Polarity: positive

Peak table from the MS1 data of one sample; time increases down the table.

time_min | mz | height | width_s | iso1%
8.28 | 139.029 | 9.0e0 | 6 | -
8.29 | 141.963 | 4.9e1 | 5 | -
8.30 | 158.003 | 3.6e1 | 9 | -
8.31 | 228.197 | 5.2e1 | 4 | -
8.32 | 102.011 | 1.2e1 | 4 | -
8.32 | 126.954 | 6.1e0 | 4 | -
8.33 | 143.041 | 7.2e0 | 7 | -
8.33 | 129.955 | 7.1e0 | 6 | -
8.34 | 111.983 | 2.9e1 | 13 | -
8.34 | 159.967 | 1.4e1 | 5 | -
8.35 | 156.972 | 1.6e1 | 6 | -
8.38 | 130.010 | 1.9e1 | 7 | -
8.38 | 143.964 | 1.2e1 | 4 | -
8.38 | 236.936 | 6.1e0 | 4 | -
8.39 | 184.983 | 1.3e1 | 6 | -
8.39 | 199.984 | 8.6e0 | 7 | -
8.40 | 258.878 | 1.1e1 | 4 | -
8.40 | 101.006 | 6.1e0 | 6 | -
8.41 | 158.152 | 1.2e1 | 3 | -
8.44 | 184.977 | 1.6e1 | 3 | -
8.44 | 636.211 | 1.5e1 | 5 | -
8.44 | 565.304 | 1.1e1 | 5 | -
8.44 | 548.287 | 8.1e0 | 4 | -
8.46 | 159.969 | 1.9e1 | 7 | -
8.46 | 303.886 | 1.1e1 | 6 | -
8.46 | 100.008 | 7.1e0 | 6 | -
8.46 | 124.958 | 6.1e0 | 4 | -
8.48 | 115.965 | 2.3e1 | 12 | -
8.48 | 169.978 | 2.1e1 | 6 | -
8.48 | 182.978 | 1.8e1 | 12 | -
8.48 | 100.012 | 8.1e0 | 11 | -
8.50 | 145.936 | 1.4e1 | 3 | -
8.52 | 100.509 | 2.6e1 | 8 | -
8.52 | 112.960 | 1.4e1 | 7 | -
8.52 | 265.108 | 1.3e1 | 3 | -
8.52 | 113.013 | 9.1e0 | 5 | -
8.54 | 126.960 | 1.0e1 | 6 | -
8.54 | 131.975 | 8.1e0 | 4 | -
8.55 | 130.005 | 1.8e1 | 4 | -
8.57 | 112.974 | 9.1e0 | 5 | -
8.57 | 143.037 | 6.1e0 | 3 | -
8.57 | 111.985 | 2.8e1 | 3 | -
8.59 | 153.978 | 7.1e0 | 4 | -
8.63 | 159.963 | 1.7e1 | 7 | -
8.63 | 147.970 | 6.1e0 | 8 | -
8.67 | 127.969 | 6.1e0 | 7 | -
8.68 | 117.959 | 9.9e0 | 5 | -
8.68 | 130.006 | 2.1e1 | 4 | -
8.68 | 126.957 | 1.1e1 | 6 | -
8.68 | 113.014 | 9.1e0 | 3 | -
8.70 | 158.000 | 2.8e1 | 7 | -
8.70 | 169.981 | 1.6e1 | 10 | -
8.71 | 115.965 | 2.5e1 | 9 | -
8.72 | 153.010 | 6.1e0 | 7 | -
8.73 | 113.021 | 7.1e0 | 3 | -
8.74 | 111.985 | 2.7e1 | 3 | -
8.74 | 111.520 | 1.6e1 | 25 | -
8.74 | 102.016 | 1.3e1 | 5 | -
8.75 | 186.958 | 5.2e1 | 16 | -
8.76 | 182.982 | 1.5e1 | 4 | -
8.76 | 143.958 | 1.5e1 | 7 | -
8.76 | 159.966 | 1.4e1 | 5 | -
8.76 | 129.955 | 7.7e0 | 4 | -
8.78 | 158.005 | 2.9e1 | 14 | -
8.79 | 236.939 | 7.1e0 | 3 | -
8.79 | 141.962 | 5.0e1 | 8 | -
8.80 | 124.958 | 6.1e0 | 5 | -
8.81 | 130.004 | 1.5e1 | 4 | -
8.81 | 171.998 | 1.5e1 | 9 | -
8.81 | 159.971 | 1.5e1 | 6 | -
8.81 | 114.974 | 1.2e1 | 9 | -
8.81 | 139.026 | 8.1e0 | 2 | -
8.81 | 131.968 | 6.1e0 | 6 | -
8.84 | 111.984 | 2.6e1 | 6 | -
8.84 | 111.517 | 1.8e1 | 6 | -
8.84 | 143.040 | 6.6e0 | 7 | -
8.87 | 139.990 | 2.5e1 | 5 | -
8.88 | 140.992 | 1.3e1 | 5 | -
8.89 | 143.962 | 1.8e1 | 16 | -
8.89 | 241.894 | 1.8e1 | 5 | -
8.89 | 130.010 | 1.5e1 | 8 | -
8.90 | 137.990 | 7.1e0 | 5 | -
8.90 | 112.517 | 7.1e0 | 4 | -
8.90 | 334.240 | 1.7e1 | 4 | -
8.91 | 112.958 | 1.8e1 | 9 | -
8.91 | 306.093 | 7.1e0 | 5 | -
8.92 | 117.936 | 9.1e0 | 6 | -
8.96 | 115.967 | 1.8e1 | 4 | -
8.99 | 100.508 | 2.3e1 | 33 | -
8.99 | 184.980 | 1.6e1 | 3 | -
8.99 | 236.934 | 7.1e0 | 3 | -
9.00 | 171.992 | 1.5e1 | 3 | -
9.00 | 127.966 | 6.2e0 | 8 | -
9.01 | 169.978 | 1.5e1 | 4 | -
9.01 | 112.518 | 1.0e1 | 11 | -
9.03 | 139.987 | 2.9e1 | 8 | -
9.04 | 137.970 | 6.1e0 | 3 | -
9.05 | 184.985 | 2.1e1 | 5 | -
9.06 | 186.963 | 5.1e1 | 4 | -
9.06 | 115.964 | 2.0e1 | 5 | -
9.06 | 258.894 | 1.0e1 | 4 | -
9.07 | 158.002 | 2.8e1 | 8 | -
9.07 | 117.960 | 1.0e1 | 4 | -
9.08 | 141.959 | 4.3e1 | 11 | -
9.09 | 154.993 | 1.5e1 | 5 | -
9.10 | 142.962 | 8.5e0 | 4 | -
9.11 | 488.259 | 2.5e1 | 4 | -
9.11 | 101.013 | 7.1e0 | 5 | -
9.11 | 163.080 | 7.1e0 | 3 | -
9.12 | 487.102 | 4.8e1 | 3 | -
9.12 | 281.102 | 3.7e1 | 4 | -
9.12 | 489.098 | 2.2e1 | 3 | -
9.12 | 427.148 | 8.1e0 | 3 | -
9.12 | 471.233 | 7.1e0 | 3 | -
9.12 | 208.945 | 6.1e0 | 3 | -
9.12 | 389.191 | 4.9e1 | 5 | -
9.12 | 795.338 | 3.9e1 | 3 | -
9.12 | 369.166 | 3.4e1 | 5 | -
9.12 | 366.041 | 2.7e1 | 5 | -
9.12 | 119.050 | 1.4e1 | 4 | -
9.12 | 202.988 | 8.1e0 | 4 | -
9.13 | 186.955 | 4.4e1 | 4 | -
9.13 | 827.257 | 1.9e1 | 4 | -
9.13 | 114.972 | 1.4e1 | 6 | -
9.13 | 490.114 | 1.1e1 | 3 | -
9.13 | 476.249 | 8.1e0 | 6 | -
9.14 | 425.134 | 3.8e1 | 5 | -
9.14 | 101.069 | 1.3e1 | 7 | -
9.14 | 442.119 | 7.1e0 | 3 | -
9.14 | 124.954 | 6.1e0 | 8 | -
9.15 | 116.975 | 6.1e0 | 6 | -
9.16 | 143.959 | 1.7e1 | 3 | -
9.16 | 111.519 | 1.5e1 | 8 | -
9.17 | 102.015 | 1.2e1 | 9 | -
9.18 | 127.969 | 8.1e0 | 5 | -
9.18 | 115.965 | 2.4e1 | 6 | -
9.18 | 139.991 | 2.0e1 | 6 | -
9.20 | 169.979 | 2.0e1 | 7 | -
9.20 | 113.015 | 1.0e1 | 5 | -
9.21 | 186.959 | 5.2e1 | 14 | -
9.22 | 184.986 | 1.2e1 | 6 | -
9.23 | 110.520 | 7.0e0 | 7 | -
9.23 | 157.998 | 2.2e1 | 4 | -
9.23 | 102.009 | 1.2e1 | 5 | -
9.24 | 110.018 | 3.4e1 | 64 | -
9.24 | 241.885 | 1.6e1 | 7 | -
9.24 | 142.974 | 1.1e1 | 4 | -
9.24 | 101.072 | 8.1e0 | 5 | -
9.25 | 113.017 | 1.1e1 | 7 | -
9.26 | 153.971 | 7.1e0 | 4 | -
9.27 | 418.232 | 9.1e0 | 3 | -
9.27 | 105.071 | 6.1e0 | 3 | -
9.28 | 158.003 | 2.6e1 | 8 | -
9.28 | 277.186 | 1.8e1 | 5 | -
9.28 | 117.967 | 9.1e0 | 4 | -
9.28 | 102.087 | 6.1e0 | 3 | -
9.29 | 182.982 | 1.7e1 | 4 | -
9.29 | 282.907 | 7.3e0 | 6 | -
9.29 | 115.970 | 2.2e1 | 5 | -
9.30 | 145.930 | 1.3e1 | 5 | -
9.30 | 171.989 | 1.0e1 | 4 | -
9.32 | 153.978 | 6.1e0 | 6 | -
9.33 | 111.987 | 2.4e1 | 4 | -
9.33 | 112.959 | 1.7e1 | 17 | -
9.34 | 111.982 | 2.4e1 | 11 | -
9.35 | 186.962 | 4.6e1 | 5 | -
9.35 | 139.990 | 2.4e1 | 6 | -
9.35 | 101.511 | 5.9e0 | 4 | -
9.37 | 110.020 | 2.4e1 | 4 | -
9.39 | 159.964 | 1.7e1 | 6 | -
9.40 | 169.982 | 1.8e1 | 9 | -
9.45 | 115.970 | 2.6e1 | 7 | -
9.45 | 186.956 | 5.0e1 | 19 | -
9.45 | 156.979 | 1.3e1 | 5 | -
9.46 | 113.016 | 1.1e1 | 3 | -
9.47 | 130.008 | 1.9e1 | 10 | -
9.47 | 256.885 | 6.1e0 | 3 | -
9.49 | 112.521 | 1.1e1 | 7 | -
9.49 | 114.972 | 9.1e0 | 7 | -
9.50 | 101.071 | 8.1e0 | 8 | -
9.50 | 110.017 | 3.0e1 | 13 | -
9.50 | 139.987 | 2.3e1 | 5 | -
9.50 | 112.965 | 1.6e1 | 5 | -
9.51 | 141.959 | 4.6e1 | 7 | -
9.51 | 126.966 | 1.0e1 | 2 | -
9.52 | 128.953 | 5.1e1 | 13 | -
9.52 | 111.982 | 2.8e1 | 16 | -
9.53 | 154.994 | 2.0e1 | 9 | -
9.54 | 115.967 | 2.1e1 | 4 | -
9.54 | 112.517 | 1.4e1 | 6 | -
9.54 | 159.963 | 1.1e1 | 6 | -
9.55 | 102.014 | 1.4e1 | 4 | -
9.55 | 116.977 | 9.1e0 | 4 | -
9.56 | 113.013 | 1.5e1 | 8 | -
9.56 | 184.985 | 2.0e1 | 4 | -
9.61 | 143.958 | 1.6e1 | 5 | -
9.61 | 140.995 | 1.1e1 | 4 | -
9.62 | 102.023 | 7.1e0 | 4 | -
9.65 | 158.003 | 2.4e1 | 12 | -
9.66 | 139.989 | 3.3e1 | 5 | -
9.67 | 128.953 | 5.1e1 | 56 | -
9.68 | 126.965 | 8.1e0 | 3 | -
9.69 | 100.510 | 2.8e1 | 12 | -
9.69 | 156.962 | 1.1e1 | 2 | -
9.69 | 303.886 | 1.0e1 | 3 | -
9.70 | 169.977 | 1.8e1 | 7 | -
9.70 | 142.984 | 8.1e0 | 9 | -
9.71 | 100.011 | 8.8e0 | 5 | -
9.72 | 111.520 | 2.0e1 | 31 | -
9.72 | 130.010 | 1.3e1 | 4 | -
9.72 | 110.017 | 3.0e1 | 6 | -
9.72 | 143.043 | 8.1e0 | 6 | -
9.72 | 101.072 | 6.1e0 | 14 | -
9.73 | 115.966 | 2.8e1 | 16 | -
9.74 | 102.012 | 1.0e1 | 9 | -
9.75 | 199.988 | 8.1e0 | 6 | -
9.76 | 117.964 | 1.0e1 | 6 | -
9.77 | 111.985 | 2.1e1 | 7 | -
9.77 | 130.005 | 1.1e1 | 3 | -
9.78 | 156.979 | 1.5e1 | 5 | -
9.78 | 130.967 | 4.8e1 | 17 | -
9.78 | 158.007 | 3.1e1 | 4 | -
9.78 | 101.012 | 6.1e0 | 2 | -
9.79 | 186.958 | 4.3e1 | 3 | -
9.79 | 110.019 | 3.3e1 | 16 | -
9.79 | 111.517 | 1.5e1 | 8 | -
9.80 | 141.002 | 1.1e1 | 4 | -
9.80 | 131.970 | 9.1e0 | 5 | -
9.81 | 102.016 | 1.1e1 | 3 | -
9.81 | 243.887 | 7.1e0 | 5 | -
9.82 | 165.980 | 6.1e0 | 4 | -
9.84 | 111.982 | 2.1e1 | 8 | -
9.84 | 159.966 | 1.5e1 | 6 | -
9.85 | 143.039 | 1.2e1 | 3 | -
9.86 | 158.002 | 2.8e1 | 10 | -
9.86 | 143.960 | 2.1e1 | 11 | -
9.89 | 186.962 | 4.8e1 | 6 | -
9.89 | 139.985 | 2.6e1 | 3 | -
9.89 | 184.987 | 1.8e1 | 6 | -
9.90 | 183.080 | 3.8e1 | 3 | -
9.90 | 112.520 | 1.8e1 | 7 | -
9.90 | 241.889 | 1.7e1 | 4 | -
9.90 | 142.962 | 8.1e0 | 6 | -
9.90 | 138.974 | 7.1e0 | 6 | -
9.90 | 109.021 | 6.1e0 | 3 | -
9.91 | 186.957 | 5.2e1 | 4 | -
9.92 | 111.520 | 2.1e1 | 5 | -
9.92 | 154.994 | 1.7e1 | 5 | -
9.92 | 130.004 | 1.5e1 | 5 | -
9.93 | 112.959 | 1.5e1 | 10 | -
9.94 | 101.072 | 9.1e0 | 6 | -
9.94 | 169.982 | 1.6e1 | 6 | -
9.95 | 159.967 | 1.0e1 | 4 | -
9.97 | 112.515 | 1.0e1 | 9 | -
9.97 | 100.011 | 8.1e0 | 4 | -
9.99 | 303.892 | 7.1e0 | 4 | -
10.00 | 131.971 | 6.1e0 | 5 | -
10.00 | 139.024 | 6.1e0 | 5 | -
10.01 | 186.957 | 5.0e1 | 5 | -
10.02 | 159.971 | 1.5e1 | 5 | -
10.03 | 141.959 | 4.5e1 | 14 | -
10.03 | 115.968 | 2.5e1 | 12 | -
10.04 | 139.988 | 3.2e1 | 9 | -
10.05 | 139.984 | 2.6e1 | 9 | -
10.05 | 113.016 | 1.7e1 | 9 | -
10.05 | 172.001 | 1.0e1 | 4 | -
10.05 | 137.963 | 7.1e0 | 9 | -
10.07 | 415.214 | 4.3e1 | 5 | 44
10.07 | 102.016 | 1.2e1 | 3 | -
10.10 | 126.964 | 6.1e0 | 9 | -
10.11 | 146.980 | 6.1e0 | 3 | -
10.14 | 130.005 | 1.2e1 | 9 | -
10.14 | 143.040 | 1.1e1 | 3 | -
10.14 | 110.521 | 6.1e0 | 6 | -
10.15 | 115.966 | 2.6e1 | 20 | -
10.15 | 111.984 | 2.3e1 | 9 | -
10.16 | 117.964 | 1.3e1 | 7 | -
10.16 | 140.996 | 1.3e1 | 10 | -
10.17 | 184.986 | 2.5e1 | 7 | -
10.17 | 100.011 | 9.1e0 | 9 | -
10.17 | 107.082 | 6.1e0 | 3 | -
10.18 | 154.989 | 2.0e1 | 3 | -
10.18 | 169.977 | 2.0e1 | 13 | -
10.19 | 112.518 | 1.2e1 | 6 | -
10.20 | 139.990 | 3.0e1 | 8 | -
10.20 | 112.973 | 1.1e1 | 3 | -
10.20 | 102.009 | 8.8e0 | 8 | -
10.21 | 241.882 | 1.6e1 | 4 | -
10.21 | 124.958 | 6.9e0 | 4 | -
10.22 | 186.958 | 4.8e1 | 7 | -
10.22 | 110.018 | 4.2e1 | 25 | -
10.22 | 159.963 | 1.6e1 | 3 | -
10.23 | 157.999 | 2.5e1 | 7 | -
10.24 | 114.967 | 7.1e0 | 4 | -
10.25 | 130.970 | 3.9e1 | 2 | -
10.27 | 145.957 | 1.0e1 | 4 | -
10.27 | 121.101 | 9.1e0 | 4 | -
10.27 | 213.894 | 6.1e0 | 4 | -
10.27 | 135.116 | 2.5e1 | 11 | -
10.27 | 158.003 | 2.2e1 | 6 | -
10.27 | 241.891 | 1.9e1 | 4 | -
10.27 | 338.239 | 1.0e1 | 4 | -
10.27 | 405.357 | 6.0e0 | 4 | -
10.28 | 191.177 | 2.1e1 | 6 | -
10.28 | 382.268 | 1.1e1 | 4 | -
10.29 | 346.298 | 5.2e1 | 9 | -
10.29 | 111.520 | 2.4e1 | 18 | -
10.29 | 376.303 | 1.2e1 | 5 | -
10.29 | 182.960 | 1.0e1 | 5 | -
10.30 | 130.968 | 4.5e1 | 17 | -
10.30 | 100.009 | 7.1e0 | 8 | -
10.31 | 404.342 | 3.3e1 | 4 | -
10.31 | 696.397 | 1.7e1 | 5 | -
10.31 | 117.963 | 1.4e1 | 2 | -
10.31 | 707.301 | 1.1e1 | 4 | -
10.31 | 365.143 | 6.1e0 | 4 | -
10.32 | 515.323 | 3.9e1 | 5 | -
10.32 | 704.315 | 3.4e1 | 5 | -
10.32 | 705.840 | 3.3e1 | 3 | -
10.32 | 575.257 | 1.4e1 | 5 | -
10.32 | 678.370 | 1.4e1 | 5 | -
10.32 | 153.982 | 9.1e0 | 9 | -
10.32 | 830.196 | 6.1e0 | 6 | -
10.33 | 571.244 | 3.1e1 | 5 | -
10.33 | 568.234 | 1.9e1 | 5 | -
10.33 | 1044.499 | 7.1e0 | 3 | -
10.33 | 286.116 | 6.1e0 | 4 | -
10.33 | 715.326 | 1.7e1 | 3 | -
10.33 | 728.289 | 1.2e1 | 4 | -
10.33 | 262.219 | 1.2e1 | 3 | -
10.34 | 159.963 | 1.6e1 | 5 | -
10.34 | 573.232 | 1.2e1 | 5 | -
10.35 | 353.120 | 6.1e0 | 5 | -
10.36 | 140.991 | 1.8e1 | 6 | -
10.36 | 117.958 | 1.4e1 | 4 | -
10.38 | 390.321 | 4.0e1 | 6 | -
10.38 | 474.244 | 9.1e0 | 4 | -
10.38 | 341.268 | 8.1e0 | 4 | -
10.38 | 114.966 | 7.1e0 | 4 | -
10.38 | 167.988 | 6.1e0 | 5 | -
10.39 | 381.262 | 3.7e1 | 6 | -
10.40 | 303.890 | 7.1e0 | 4 | -
10.41 | 139.990 | 3.0e1 | 4 | -
10.42 | 158.001 | 2.8e1 | 7 | -
10.42 | 112.519 | 1.5e1 | 5 | -
10.42 | 112.956 | 1.2e1 | 2 | -
10.43 | 110.020 | 3.4e1 | 16 | -
10.43 | 101.510 | 8.0e0 | 6 | -
10.44 | 184.988 | 2.5e1 | 6 | -
10.44 | 113.013 | 1.5e1 | 10 | -
10.45 | 114.974 | 9.1e0 | 5 | -
10.47 | 115.964 | 2.5e1 | 8 | -
10.47 | 241.883 | 1.8e1 | 4 | -
10.48 | 335.251 | 3.0e1 | 4 | -
10.48 | 130.007 | 1.4e1 | 3 | -
10.49 | 540.293 | 1.2e1 | 5 | -
10.49 | 286.613 | 1.2e1 | 5 | -
10.49 | 492.274 | 5.1e1 | 3 | -
10.49 | 139.990 | 3.4e1 | 4 | -
10.49 | 452.241 | 2.4e1 | 3 | -
10.49 | 125.969 | 6.1e0 | 8 | -
10.50 | 154.988 | 2.0e1 | 5 | -
10.50 | 142.968 | 9.5e0 | 3 | -
10.50 | 573.240 | 6.1e0 | 4 | -
10.51 | 287.614 | 1.1e1 | 3 | -
10.51 | 100.009 | 7.1e0 | 7 | -
10.51 | 102.030 | 6.1e0 | 3 | -
10.52 | 126.962 | 7.1e0 | 5 | -
10.55 | 111.520 | 2.0e1 | 13 | -
10.55 | 130.009 | 1.3e1 | 5 | -
10.55 | 101.072 | 7.1e0 | 4 | -
10.55 | 623.197 | 7.1e0 | 2 | -
10.56 | 163.139 | 6.1e0 | 3 | -
10.56 | 139.030 | 5.7e0 | 4 | -
10.57 | 130.966 | 2.9e1 | 5 | -
10.58 | 659.356 | 4.1e1 | 5 | -
10.58 | 515.318 | 4.1e1 | 3 | 33
10.58 | 154.993 | 2.2e1 | 6 | -
10.58 | 165.992 | 7.2e0 | 4 | -
10.59 | 701.337 | 4.2e1 | 5 | -
10.59 | 366.145 | 2.8e1 | 4 | -
10.59 | 243.208 | 1.9e1 | 6 | -
10.59 | 241.880 | 1.1e1 | 5 | -
10.60 | 660.368 | 1.7e1 | 3 | -
10.60 | 731.772 | 8.6e0 | 3 | -
10.60 | 730.779 | 8.1e0 | 5 | -
10.60 | 392.610 | 8.1e0 | 3 | -
10.60 | 781.257 | 6.1e0 | 4 | -
10.60 | 326.107 | 6.1e0 | 4 | -
10.60 | 704.323 | 4.1e1 | 2 | -
10.60 | 368.148 | 3.5e1 | 5 | -
10.60 | 596.279 | 1.7e1 | 5 | -
10.60 | 286.117 | 1.5e1 | 6 | -
10.60 | 358.148 | 1.2e1 | 5 | -
10.60 | 229.144 | 1.1e1 | 6 | -
10.61 | 293.209 | 2.2e1 | 5 | -
10.61 | 479.298 | 7.1e0 | 6 | -
10.62 | 571.237 | 1.8e1 | 7 | -
10.63 | 113.015 | 1.6e1 | 8 | -
10.63 | 617.281 | 8.1e0 | 4 | -
